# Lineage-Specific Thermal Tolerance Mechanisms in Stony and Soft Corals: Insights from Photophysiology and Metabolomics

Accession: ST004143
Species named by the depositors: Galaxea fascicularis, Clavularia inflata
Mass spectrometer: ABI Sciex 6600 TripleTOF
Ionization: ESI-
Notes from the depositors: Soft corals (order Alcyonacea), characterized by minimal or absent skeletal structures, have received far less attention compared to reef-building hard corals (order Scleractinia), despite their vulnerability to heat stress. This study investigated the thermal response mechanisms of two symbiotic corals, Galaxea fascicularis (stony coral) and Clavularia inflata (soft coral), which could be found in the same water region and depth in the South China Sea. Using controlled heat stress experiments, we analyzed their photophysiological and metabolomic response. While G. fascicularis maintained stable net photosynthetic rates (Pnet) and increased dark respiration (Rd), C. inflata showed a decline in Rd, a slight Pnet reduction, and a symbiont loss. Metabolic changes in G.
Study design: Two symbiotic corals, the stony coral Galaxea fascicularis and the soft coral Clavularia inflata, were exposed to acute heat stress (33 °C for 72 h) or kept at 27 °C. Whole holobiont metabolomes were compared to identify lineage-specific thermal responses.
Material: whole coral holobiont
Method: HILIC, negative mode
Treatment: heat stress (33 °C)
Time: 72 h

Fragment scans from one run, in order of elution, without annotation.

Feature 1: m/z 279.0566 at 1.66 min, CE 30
Top, over 70% | 110.039
High, 30 to 70% | 98.021,99.026
Mid, 10 to 30% | 43.020

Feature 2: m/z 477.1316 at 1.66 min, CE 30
Top, over 70% | 283.264,284.263
High, 30 to 70% | 227.032
Mid, 10 to 30% | 61.990,128.031,148.009,281.250,283.255,284.287
Low, up to 10% | 283.286

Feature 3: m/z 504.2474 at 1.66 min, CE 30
Top, over 70% | 504.252
High, 30 to 70% | 447.271
Mid, 10 to 30% | 126.054,142.048,191.999,271.213,284.277,311.290,333.210
Low, up to 10% | 61.985,61.991

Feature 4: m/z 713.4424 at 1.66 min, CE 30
Top, over 70% | 201.150,533.167
High, 30 to 70% | 253.087
Mid, 10 to 30% | 202.153,275.206,524.280,533.468
Low, up to 10% | 119.034

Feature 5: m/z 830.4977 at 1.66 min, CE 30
Top, over 70% | 756.582,794.617
High, 30 to 70% | 768.590,780.573
Mid, 10 to 30% | 61.988,709.533,726.564,748.527,780.605,812.602
Low, up to 10% | 301.214,303.227,307.256,614.545,710.530,713.544,778.584,780.655

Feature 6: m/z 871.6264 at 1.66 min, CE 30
Top, over 70% | 811.648
Mid, 10 to 30% | 61.989,871.635
Low, up to 10% | 315.203,333.207,682.504,708.499,709.518,767.570,797.607,808.627,810.660,868.839

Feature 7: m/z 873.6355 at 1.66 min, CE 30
Top, over 70% | 61.989
Mid, 10 to 30% | 813.668
Low, up to 10% | 334.201,335.218,363.188,710.506,710.543,711.544,799.582,810.653,811.647,811.667,812.647,813.620,823.628

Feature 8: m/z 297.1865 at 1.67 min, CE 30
Top, over 70% | 201.150
Mid, 10 to 30% | 61.988

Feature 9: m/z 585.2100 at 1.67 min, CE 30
Top, over 70% | 509.204
Mid, 10 to 30% | 481.207,509.182,541.225
Low, up to 10% | 75.009,253.095,253.214,271.173,289.174,289.189,505.250,509.245,509.414,541.211

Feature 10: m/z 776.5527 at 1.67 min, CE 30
Top, over 70% | 702.546
High, 30 to 70% | 702.573,746.519
Mid, 10 to 30% | 265.139,266.146,329.239,331.264,740.573
Low, up to 10% | 61.991,303.236

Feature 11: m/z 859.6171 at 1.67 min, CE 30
Top, over 70% | 61.990
High, 30 to 70% | 844.636
Mid, 10 to 30% | 333.204
Low, up to 10% | 103.001

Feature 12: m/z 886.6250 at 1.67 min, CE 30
Top, over 70% | 782.605
High, 30 to 70% | 826.658
Mid, 10 to 30% | 75.010,103.005,251.095,376.147,782.640,886.627
Low, up to 10% | 61.987,126.057,810.617,812.576

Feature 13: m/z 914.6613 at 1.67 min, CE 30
Top, over 70% | 810.646,914.653
Mid, 10 to 30% | 103.005
Low, up to 10% | 75.009,726.554,864.534

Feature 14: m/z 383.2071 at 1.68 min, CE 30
Top, over 70% | 347.260
Low, up to 10% | 87.008,97.027,99.085,109.032,112.039,121.068,137.060,138.060,139.081,140.033,149.064,151.113,161.099,182.043,258.062,346.160,365.267

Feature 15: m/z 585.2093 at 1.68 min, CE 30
Top, over 70% | 509.200
Low, up to 10% | 75.010,253.091,255.234,275.198,289.186,414.293,481.181,481.206,481.224,511.201,525.285,541.214,541.231,541.249

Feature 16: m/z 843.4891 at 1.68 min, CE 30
Top, over 70% | 333.208
High, 30 to 70% | 783.623
Low, up to 10% | 61.988,253.198,271.203,273.187,315.194,333.381,509.194,602.558,603.556,722.491,722.504,769.543,769.572,782.601,783.678,796.607,810.654

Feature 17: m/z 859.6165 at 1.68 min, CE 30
Top, over 70% | 859.620
High, 30 to 70% | 61.989
Mid, 10 to 30% | 785.622,809.624
Low, up to 10% | 59.015,75.008,327.223,328.239,333.205,349.198,738.563,740.506,783.606,783.643,785.565,785.589,799.608,799.641,799.661,823.655

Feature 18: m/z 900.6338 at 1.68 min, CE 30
Top, over 70% | 796.631
High, 30 to 70% | 900.641
Mid, 10 to 30% | 103.003,720.492,722.503,808.642,810.634
Low, up to 10% | 61.990,75.007,116.927,616.567,720.518,738.554,782.608,796.596,796.757,810.667,812.660

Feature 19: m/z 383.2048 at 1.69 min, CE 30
Top, over 70% | 347.259
Low, up to 10% | 65.999,87.011,97.030,99.010,99.081,112.043,137.057,138.057,139.075,147.034,155.031,155.070,182.041,199.096,203.111,258.062,303.264,347.296,347.319,365.256,365.274

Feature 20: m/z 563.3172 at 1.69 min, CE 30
Top, over 70% | 327.232
High, 30 to 70% | 283.240
Mid, 10 to 30% | 253.091
Low, up to 10% | 61.990,89.026,119.033,148.010,161.040,163.143,179.105,197.073,229.201,249.184,309.277

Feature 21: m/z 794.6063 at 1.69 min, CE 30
Top, over 70% | 794.613
Low, up to 10% | 119.034,179.056,331.267,339.294,614.556,631.486,632.562,730.954,732.553,744.542,744.563

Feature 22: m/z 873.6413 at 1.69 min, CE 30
Top, over 70% | 873.641
High, 30 to 70% | 61.989
Low, up to 10% | 333.200,335.213,363.258,711.546,750.547,769.585,799.581,810.625,810.654,813.631,813.656,813.679,823.589,824.652,824.686

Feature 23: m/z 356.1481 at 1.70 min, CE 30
Top, over 70% | 134.046
High, 30 to 70% | 320.227
Mid, 10 to 30% | 59.014
Low, up to 10% | 123.099,276.246

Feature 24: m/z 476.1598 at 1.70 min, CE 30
Top, over 70% | 283.263
Low, up to 10% | 61.989,134.990,152.995,162.014,162.026,192.008,229.084,376.161,419.235,419.252,419.268

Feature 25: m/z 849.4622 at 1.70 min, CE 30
Top, over 70% | 849.466
Mid, 10 to 30% | 811.650
Low, up to 10% | 257.222,301.219,335.216,336.221,459.274,748.532,811.694,813.700

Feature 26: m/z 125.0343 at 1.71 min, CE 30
Top, over 70% | 41.999
High, 30 to 70% | 81.951
Mid, 10 to 30% | 41.007,55.023,81.959

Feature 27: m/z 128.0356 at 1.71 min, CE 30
Top, over 70% | 76.973

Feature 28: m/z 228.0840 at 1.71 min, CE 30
Top, over 70% | 60.976
High, 30 to 70% | 72.974,98.007,126.002
Mid, 10 to 30% | 65.999,83.989,85.034,96.999,114.986,124.024,134.026,140.018
Low, up to 10% | 40.020,44.978,52.021,61.987,70.995,83.017,90.036,98.991,150.001,168.009

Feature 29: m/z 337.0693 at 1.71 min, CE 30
Top, over 70% | 319.228
Mid, 10 to 30% | 59.016,149.007
Low, up to 10% | 61.991,69.041,99.081,124.007,148.009,157.091,255.231,275.228

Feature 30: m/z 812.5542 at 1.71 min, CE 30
Top, over 70% | 812.563
Mid, 10 to 30% | 631.576,632.587,649.586,752.555,785.557
Low, up to 10% | 119.039,275.200,650.573,650.603,650.627,738.494,738.521,785.513

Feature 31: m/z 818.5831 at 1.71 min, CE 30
Top, over 70% | 818.592
Mid, 10 to 30% | 744.555,782.619
Low, up to 10% | 61.989,281.249,744.519,782.648,784.522,784.538,784.554,786.559,812.551,812.661

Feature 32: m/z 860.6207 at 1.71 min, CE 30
Top, over 70% | 61.989,796.644
High, 30 to 70% | 824.635,824.665
Mid, 10 to 30% | 327.238,333.199,349.209,756.605,800.661,810.644
Low, up to 10% | 786.560

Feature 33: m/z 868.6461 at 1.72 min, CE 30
Top, over 70% | 808.629
Mid, 10 to 30% | 794.576
Low, up to 10% | 283.252,301.224,611.308,628.554,646.565,679.463,705.465,764.523,764.554,794.546,808.698,822.619,860.601

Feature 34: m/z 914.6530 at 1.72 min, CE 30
Top, over 70% | 810.654,914.659
Mid, 10 to 30% | 103.002
Low, up to 10% | 75.010,117.020,169.086,187.041,302.209,630.582,722.500,782.590,809.614,810.599,864.566,886.608

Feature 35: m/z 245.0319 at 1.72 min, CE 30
Top, over 70% | 59.014
Mid, 10 to 30% | 71.013,96.958,98.954,141.046,155.031,245.036
Low, up to 10% | 125.028,140.011

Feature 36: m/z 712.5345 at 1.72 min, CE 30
Top, over 70% | 712.543
Mid, 10 to 30% | 532.468
Low, up to 10% | 89.026,119.038,201.153,257.219,301.216,301.233,509.436,509.475,532.170,550.494,608.191

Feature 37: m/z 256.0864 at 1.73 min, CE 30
Top, over 70% | 96.959
High, 30 to 70% | 182.050
Mid, 10 to 30% | 59.013,182.066
Low, up to 10% | 61.988

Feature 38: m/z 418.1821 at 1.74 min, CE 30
Top, over 70% | 61.991,74.025
High, 30 to 70% | 255.230
Mid, 10 to 30% | 59.014

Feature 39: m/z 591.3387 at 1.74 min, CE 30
Top, over 70% | 564.333
High, 30 to 70% | 591.338
Mid, 10 to 30% | 253.093,355.194,393.239
Low, up to 10% | 75.008,80.916,116.927,229.197,273.192,275.063,301.220,335.102,514.285,514.303,532.291,532.305,562.542

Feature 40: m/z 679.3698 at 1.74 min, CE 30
Top, over 70% | 169.085
High, 30 to 70% | 253.094
Mid, 10 to 30% | 273.183
Low, up to 10% | 141.020,167.076,229.195

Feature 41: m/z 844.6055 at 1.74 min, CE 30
Top, over 70% | 844.606
Mid, 10 to 30% | 808.638
Low, up to 10% | 315.183,333.195,333.207,334.207,628.563,726.547,770.529,770.569,780.960,782.609,784.590,784.620,784.663,794.539,808.609,812.570

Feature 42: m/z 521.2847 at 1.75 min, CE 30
Top, over 70% | 293.244,521.279
Mid, 10 to 30% | 227.026
Low, up to 10% | 61.988,98.023,284.252

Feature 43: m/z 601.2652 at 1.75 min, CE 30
Top, over 70% | 61.988
Mid, 10 to 30% | 89.023,113.028,253.092,525.193,557.221,557.243
Low, up to 10% | 87.998,88.005,89.019,162.027

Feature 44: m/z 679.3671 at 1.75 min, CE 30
Top, over 70% | 169.084
Mid, 10 to 30% | 253.084,273.189
Low, up to 10% | 61.986,123.098,125.100,167.078,253.098,377.251

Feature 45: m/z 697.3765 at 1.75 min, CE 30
Top, over 70% | 253.093,573.302
High, 30 to 70% | 151.078,169.084,273.176,573.321,617.326
Mid, 10 to 30% | 97.066,125.099,186.015,187.094,187.106

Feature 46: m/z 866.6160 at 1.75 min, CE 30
Top, over 70% | 792.551,806.602
High, 30 to 70% | 746.502,792.570,804.549,806.636,839.562
Low, up to 10% | 301.217

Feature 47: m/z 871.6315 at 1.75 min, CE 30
Top, over 70% | 811.647
Mid, 10 to 30% | 61.988,871.626
Low, up to 10% | 631.575,649.590,709.508,808.605,810.642

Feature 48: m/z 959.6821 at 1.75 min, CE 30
Top, over 70% | 301.213,397.134,656.351
High, 30 to 70% | 148.007,275.200,276.200,302.220,398.135,399.142,657.334,675.350,681.344,683.338,700.364,811.658
Mid, 10 to 30% | 277.227,380.131,381.123,415.151,674.356,682.333,701.385

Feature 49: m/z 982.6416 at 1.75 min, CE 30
Top, over 70% | 808.620,810.631
High, 30 to 70% | 171.002,796.625
Mid, 10 to 30% | 170.995

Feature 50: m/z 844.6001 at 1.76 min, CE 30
Top, over 70% | 844.606
Mid, 10 to 30% | 808.627,810.641
Low, up to 10% | 316.201,333.199,334.208,630.599,648.590,770.542,770.570,784.614,808.601,808.679,811.623,811.662,812.578

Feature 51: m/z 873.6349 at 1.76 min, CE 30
Top, over 70% | 61.988,873.639
Mid, 10 to 30% | 813.653
Low, up to 10% | 769.598,784.626,799.577,808.674,810.638,811.638,844.618,844.658

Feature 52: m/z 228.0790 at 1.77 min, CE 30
Top, over 70% | 60.977,126.003
High, 30 to 70% | 72.976,98.007
Mid, 10 to 30% | 52.021,66.000,83.994,96.009
Low, up to 10% | 55.023,61.993,90.036,134.025,154.053

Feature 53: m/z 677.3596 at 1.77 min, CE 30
Top, over 70% | 165.056,167.083,615.366
High, 30 to 70% | 123.092
Mid, 10 to 30% | 61.991

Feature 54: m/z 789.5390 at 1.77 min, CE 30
Top, over 70% | 789.539
High, 30 to 70% | 61.989
Mid, 10 to 30% | 726.543
Low, up to 10% | 89.022,282.253,729.553

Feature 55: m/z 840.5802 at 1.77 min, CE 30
Top, over 70% | 780.601
High, 30 to 70% | 766.536,790.548
Mid, 10 to 30% | 750.551,766.579,794.613,824.657,824.698,824.762,840.569
Low, up to 10% | 752.559

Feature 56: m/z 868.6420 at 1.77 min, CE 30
Top, over 70% | 808.633
Low, up to 10% | 628.581,764.570,783.619,794.567,846.585,846.626

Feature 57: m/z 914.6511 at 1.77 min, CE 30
Top, over 70% | 810.650,914.662
Mid, 10 to 30% | 103.004
Low, up to 10% | 75.010,116.930,630.562,722.507,725.518,810.767

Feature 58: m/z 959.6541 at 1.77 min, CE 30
Top, over 70% | 301.211,397.131,657.338,683.354,701.357
High, 30 to 70% | 148.007,275.196,302.217,379.122,380.130,399.141,675.366,681.347,699.366,810.659
Mid, 10 to 30% | 302.230,303.219,398.134,631.326,673.334,682.347,700.374

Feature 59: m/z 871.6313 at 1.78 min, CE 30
Top, over 70% | 811.649
Mid, 10 to 30% | 61.989,871.625
Low, up to 10% | 708.504,810.634

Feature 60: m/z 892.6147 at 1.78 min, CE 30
Top, over 70% | 818.563
High, 30 to 70% | 810.640,832.618,892.607
Mid, 10 to 30% | 94.980,811.664
Low, up to 10% | 80.919,146.964,381.267,508.345,630.593,788.572,807.620,810.668,811.611,811.644,811.689,818.608,832.645,833.509,871.617

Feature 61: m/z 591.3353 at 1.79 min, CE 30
Top, over 70% | 564.330
High, 30 to 70% | 591.341
Mid, 10 to 30% | 253.091,273.189,393.236
Low, up to 10% | 78.918,80.921,85.026,103.005,103.015,229.196,257.066,273.177,275.063,275.084,335.088,355.179,393.251,514.308,532.306

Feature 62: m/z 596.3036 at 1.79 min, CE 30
Top, over 70% | 84.008
High, 30 to 70% | 275.203
Mid, 10 to 30% | 40.020,253.090,338.066
Low, up to 10% | 61.987,255.106,273.175,360.184

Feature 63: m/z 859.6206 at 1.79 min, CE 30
Top, over 70% | 859.617
High, 30 to 70% | 61.989
Mid, 10 to 30% | 349.199
Low, up to 10% | 121.102,203.138,327.239,738.549,755.575,782.607,783.621,785.562,785.609,785.643,796.630,796.652,799.623,799.660,806.587,812.623,818.556,823.629,856.544
